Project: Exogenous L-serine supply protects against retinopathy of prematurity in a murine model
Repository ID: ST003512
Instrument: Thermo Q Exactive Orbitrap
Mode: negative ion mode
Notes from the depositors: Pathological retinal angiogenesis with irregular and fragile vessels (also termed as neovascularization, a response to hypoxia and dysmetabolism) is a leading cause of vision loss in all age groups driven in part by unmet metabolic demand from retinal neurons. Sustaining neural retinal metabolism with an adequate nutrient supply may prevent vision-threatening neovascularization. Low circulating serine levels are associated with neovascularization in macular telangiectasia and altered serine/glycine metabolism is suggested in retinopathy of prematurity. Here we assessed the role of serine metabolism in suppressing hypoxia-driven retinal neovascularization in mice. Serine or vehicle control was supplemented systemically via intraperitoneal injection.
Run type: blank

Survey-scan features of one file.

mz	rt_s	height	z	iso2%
216.9083	1007	9.0e3	-	-
498.8193	1007	8.8e3	-	-
87.0075	1007	7.3e3	-	-
284.8640	1007	7.3e3	-	-
450.8121	1007	7.0e3	-	-
353.8592	1007	6.7e3	-	-
134.0058	1007	6.5e3	-	-
97.9582	1007	5.9e3	-	-
269.2477	1007	5.8e3	-	-
115.5461	1007	5.6e3	-	-
399.7890	1007	5.5e3	-	-
69.8987	1007	5.4e3	-	-
83.8199	1007	5.4e3	-	-
298.8285	1008	3.8e4	-	-
434.8379	1008	1.9e4	-	-
82.0285	1008	1.4e4	-	-
254.8805	1008	1.3e4	-	-
109.9406	1008	1.2e4	-	-
255.8793	1008	1.1e4	-	-
176.9346	1008	1.1e4	-	-
84.4588	1008	1.1e4	-	-
374.8148	1008	1.1e4	-	-
265.8717	1008	1.0e4	-	-
69.8983	1008	9.2e3	-	-
149.0078	1008	8.0e3	-	-
136.9900	1008	7.9e3	-	-
177.9197	1008	7.7e3	-	-
399.7957	1008	7.7e3	-	-
115.5465	1008	7.2e3	-	-
355.8378	1008	7.2e3	-	-
209.0292	1008	6.5e3	-	-
216.8291	1008	6.5e3	-	-
549.7098	1008	6.2e3	-	-
296.8523	1008	5.8e3	-	-
296.8684	1008	5.4e3	-	-
327.1791	1010	3.4e4	1	-
378.8426	1010	2.7e4	-	-
236.9016	1010	1.7e4	-	-
185.9083	1010	1.5e4	-	-
380.8314	1010	1.5e4	-	-
